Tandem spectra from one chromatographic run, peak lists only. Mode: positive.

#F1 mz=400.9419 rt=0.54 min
mz,intensity
90.9774,154
138.0532,54
159.0508,49
218.9724,91
219.0836,159
220.0547,115
223.0552,49
230.9706,45
236.2197,45
237.0812,348
240.9531,403
240.9754,52
256.9284,46
258.9640,412
265.0756,399
266.9276,97
268.9268,44
286.9361,71
333.1252,92
354.9340,229
372.9027,77
372.9449,999

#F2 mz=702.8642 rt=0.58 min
mz,intensity
90.9772,332
111.0783,52
125.0580,55
134.0190,69
156.9960,62
158.9641,432
169.9861,423
185.9609,81
220.0674,474
226.9519,999
236.0417,98
272.7503,56
316.9828,107
329.0088,69
362.9269,232
377.1503,75
384.9677,71
519.7379,69
615.8422,61

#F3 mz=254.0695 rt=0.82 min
mz,intensity
108.9959,232
136.0065,353
152.0375,90
182.0121,999
194.1290,66
195.1131,442
208.0646,65
254.0705,76

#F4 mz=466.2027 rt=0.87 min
mz,intensity
151.0480,83
152.0797,179
198.0854,72
248.1011,65
263.1117,163
291.1060,150
292.0905,157
309.1172,698
423.1969,55
432.1492,56
449.1762,442
466.2026,999

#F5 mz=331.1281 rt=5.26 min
mz,intensity
91.0550,29
103.9850,35
180.0160,173
181.0240,340
313.1809,22
331.1284,999

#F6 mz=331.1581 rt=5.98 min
mz,intensity
113.8573,26
134.1149,28
136.9911,51
155.0019,232
173.0124,380
181.0188,33
191.0232,53
259.1387,60
277.1472,36
313.1472,371
331.1582,999

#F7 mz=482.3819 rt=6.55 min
mz,intensity
379.3188,309
395.3137,999
482.3822,352

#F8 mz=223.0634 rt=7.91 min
mz,intensity
96.9723,333
112.9673,691
132.8822,229
133.9037,256
140.9620,999
149.0246,334
158.9725,603
190.8974,327
202.7648,232
209.0126,377
223.0635,898

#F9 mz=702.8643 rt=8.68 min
mz,intensity
90.9773,380
158.9642,493
226.9517,999
294.9398,46
362.9264,160
430.9135,47

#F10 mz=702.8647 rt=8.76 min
mz,intensity
90.9773,354
158.9642,466
226.9518,999
362.9267,223
430.9145,55

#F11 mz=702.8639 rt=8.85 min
mz,intensity
90.9774,376
158.9643,477
226.9518,999
294.9402,44
362.9267,193
430.9150,46

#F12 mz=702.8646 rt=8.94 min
mz,intensity
90.9773,401
158.9643,503
226.9518,999
362.9263,173
430.9141,45

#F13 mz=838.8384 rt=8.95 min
mz,intensity
90.9773,260
158.9644,395
226.9517,999
294.9400,44
362.9267,230
430.9110,126

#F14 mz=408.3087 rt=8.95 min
mz,intensity
81.0193,783
94.0271,339
108.0423,83
122.0580,81
136.0738,108
150.0896,159
164.1052,111
178.1198,156
192.1365,128
206.1521,108
221.1760,208
236.1628,61
248.1632,132
250.1780,999
266.1725,268
406.2944,50

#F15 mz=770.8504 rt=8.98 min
mz,intensity
90.9772,375
158.9643,455
226.9294,55
226.9517,999
362.9261,150
430.9146,77

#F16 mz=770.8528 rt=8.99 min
mz,intensity
90.9772,373
158.9642,498
226.9518,999
362.9266,157
430.9178,101

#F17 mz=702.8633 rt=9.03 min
mz,intensity
90.9772,376
158.9642,512
226.9517,999
294.9402,47
362.9261,182
430.9151,45

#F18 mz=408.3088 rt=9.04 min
mz,intensity
81.0192,903
94.0271,348
122.0577,75
136.0737,79
139.1838,49
150.0895,190
164.1050,180
178.1208,202
192.1366,149
206.1514,186
220.1672,50
221.1752,247
236.1631,102
248.1633,91
250.1778,999
266.1718,267
309.9178,75
338.1361,51

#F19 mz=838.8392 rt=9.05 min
mz,intensity
90.9773,375
158.9642,459
226.9516,999
362.9259,259
430.9136,175

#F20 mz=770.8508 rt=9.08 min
mz,intensity
90.9773,390
158.9642,552
226.9518,999
362.9261,174
430.9142,91

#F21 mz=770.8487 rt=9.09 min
mz,intensity
90.9773,342
158.9644,500
226.9517,999
362.9259,181
430.9149,104

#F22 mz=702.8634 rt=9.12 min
mz,intensity
90.9773,358
158.9643,508
226.9518,999
362.9264,178

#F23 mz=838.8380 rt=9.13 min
mz,intensity
90.9772,271
158.9643,529
226.9516,999
362.9260,197
430.9160,191

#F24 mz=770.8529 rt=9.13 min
mz,intensity
90.9773,357
158.9644,504
226.9518,999
362.9264,165
430.9151,101

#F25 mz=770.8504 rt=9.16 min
mz,intensity
90.9773,378
158.9642,497
226.9517,999
294.9406,42
362.9266,182
430.9178,85

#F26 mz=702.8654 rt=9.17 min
mz,intensity
90.9773,392
158.9643,485
226.9517,999
362.9266,174

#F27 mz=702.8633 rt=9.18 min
mz,intensity
90.9773,380
158.9644,509
226.9518,999
294.9395,42
362.9261,167
430.9137,55

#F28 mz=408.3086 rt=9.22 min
mz,intensity
81.0193,881
94.0270,412
108.0432,107
122.0585,64
123.0658,43
136.0743,121
137.0822,64
150.0895,185
164.1053,219
178.1205,225
192.1372,114
206.1528,163
220.1681,88
221.1754,298
229.9608,41
236.1637,115
248.1640,57
250.1780,999
266.1741,202

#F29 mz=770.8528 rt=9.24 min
mz,intensity
90.9772,399
158.9643,496
226.9518,999
362.9260,195
430.9166,89

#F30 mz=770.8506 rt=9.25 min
mz,intensity
90.9773,381
158.9644,467
226.9518,999
362.9270,176
430.9131,89

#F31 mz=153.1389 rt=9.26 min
mz,intensity
79.9974,12
88.0049,10
89.0027,106
98.0079,30
100.0143,11
101.0112,19
112.0184,32
115.9649,5
117.9600,45
135.0917,6
135.9703,18
140.9756,13
153.1389,999

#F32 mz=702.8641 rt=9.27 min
mz,intensity
90.9773,451
158.9644,495
226.9518,999
294.9387,47
362.9270,197
430.9148,48

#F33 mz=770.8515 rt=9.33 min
mz,intensity
90.9772,376
158.9641,463
226.9517,999
362.9262,166
430.9124,80

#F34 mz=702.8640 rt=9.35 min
mz,intensity
90.9772,386
158.9642,483
226.9517,999
362.9263,172
430.9152,48

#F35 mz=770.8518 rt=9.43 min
mz,intensity
90.9773,364
158.9643,464
226.9517,999
362.9271,176
430.9132,91

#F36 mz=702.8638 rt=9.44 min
mz,intensity
90.9773,396
158.9644,517
226.9518,999
294.9394,44
362.9273,184
430.9158,43

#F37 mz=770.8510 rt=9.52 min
mz,intensity
90.9772,372
158.9643,476
226.9517,999
362.9267,188
430.9132,92

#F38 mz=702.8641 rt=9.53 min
mz,intensity
90.9773,400
158.9643,498
226.9517,999
294.9385,47
362.9265,180
430.9147,53

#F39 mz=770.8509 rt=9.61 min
mz,intensity
90.9773,388
158.9643,514
226.9518,999
294.9395,45
362.9264,191
430.9132,93

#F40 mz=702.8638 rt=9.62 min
mz,intensity
90.9773,380
158.9643,469
226.9517,999
362.9269,171
430.9148,42

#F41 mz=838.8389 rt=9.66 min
mz,intensity
90.9773,293
158.9643,379
226.9517,999
294.9386,41
362.9266,242
430.9139,158

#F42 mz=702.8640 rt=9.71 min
mz,intensity
90.9773,417
158.9642,493
226.9517,999
294.9394,45
362.9265,178
430.9152,42

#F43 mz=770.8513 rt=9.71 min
mz,intensity
90.9772,379
158.9642,499
226.9517,999
362.9265,182
430.9148,103

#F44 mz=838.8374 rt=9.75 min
mz,intensity
90.9772,301
158.9643,445
226.9517,999
362.9268,220
430.9141,158

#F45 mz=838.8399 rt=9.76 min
mz,intensity
90.9773,331
158.9643,468
226.9518,999
362.9266,202
430.9141,182

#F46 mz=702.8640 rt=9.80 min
mz,intensity
90.9773,407
158.9643,474
226.9518,999
294.9389,41
362.9266,167
430.9140,42

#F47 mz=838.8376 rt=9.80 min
mz,intensity
90.9773,322
158.9643,430
226.9517,999
362.9268,220
430.9143,180

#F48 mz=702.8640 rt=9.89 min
mz,intensity
90.9772,370
158.9643,541
226.9517,999
362.9266,174
430.9136,41

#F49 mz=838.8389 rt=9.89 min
mz,intensity
90.9773,305
158.9643,453
226.9518,999
362.9267,246
430.9145,169

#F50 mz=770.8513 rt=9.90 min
mz,intensity
90.9772,345
158.9643,450
226.9517,999
294.9391,43
362.9268,204
430.9135,92

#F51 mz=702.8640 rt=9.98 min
mz,intensity
90.9773,354
158.9643,477
226.9518,999
294.9391,44
362.9267,150

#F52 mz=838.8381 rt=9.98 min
mz,intensity
90.9773,274
158.9644,440
226.9518,999
362.9269,211
430.9142,157

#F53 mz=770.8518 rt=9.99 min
mz,intensity
90.9773,356
158.9643,448
226.9518,999
362.9264,186
430.9149,95

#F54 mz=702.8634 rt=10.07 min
mz,intensity
90.9773,397
158.9643,503
226.9518,999
362.9269,191
430.9144,49

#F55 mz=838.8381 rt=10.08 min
mz,intensity
90.9772,314
158.9643,444
226.9518,999
362.9267,214
430.9137,155

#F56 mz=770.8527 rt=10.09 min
mz,intensity
90.9773,367
158.9643,466
226.9518,999
362.9268,206
430.9150,95

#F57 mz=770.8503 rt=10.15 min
mz,intensity
90.9773,360
158.9643,477
226.9517,999
294.9398,50
362.9267,199
430.9141,102

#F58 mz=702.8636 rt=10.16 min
mz,intensity
90.9773,387
158.9643,522
226.9518,999
362.9265,191
430.9143,41

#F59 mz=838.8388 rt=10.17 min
mz,intensity
90.9773,295
158.9643,410
226.9518,999
362.9271,228
430.9146,179

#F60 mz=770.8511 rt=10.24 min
mz,intensity
90.9773,389
158.9643,486
226.9518,999
362.9268,187
430.9152,95

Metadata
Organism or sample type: Stachytarpheta cayennensis
Mass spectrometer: Q Exactive
Extract: methanol-water (4:1)
Method: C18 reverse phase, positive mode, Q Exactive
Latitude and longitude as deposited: 21.64 N, 158.07 W
Material: plant
Data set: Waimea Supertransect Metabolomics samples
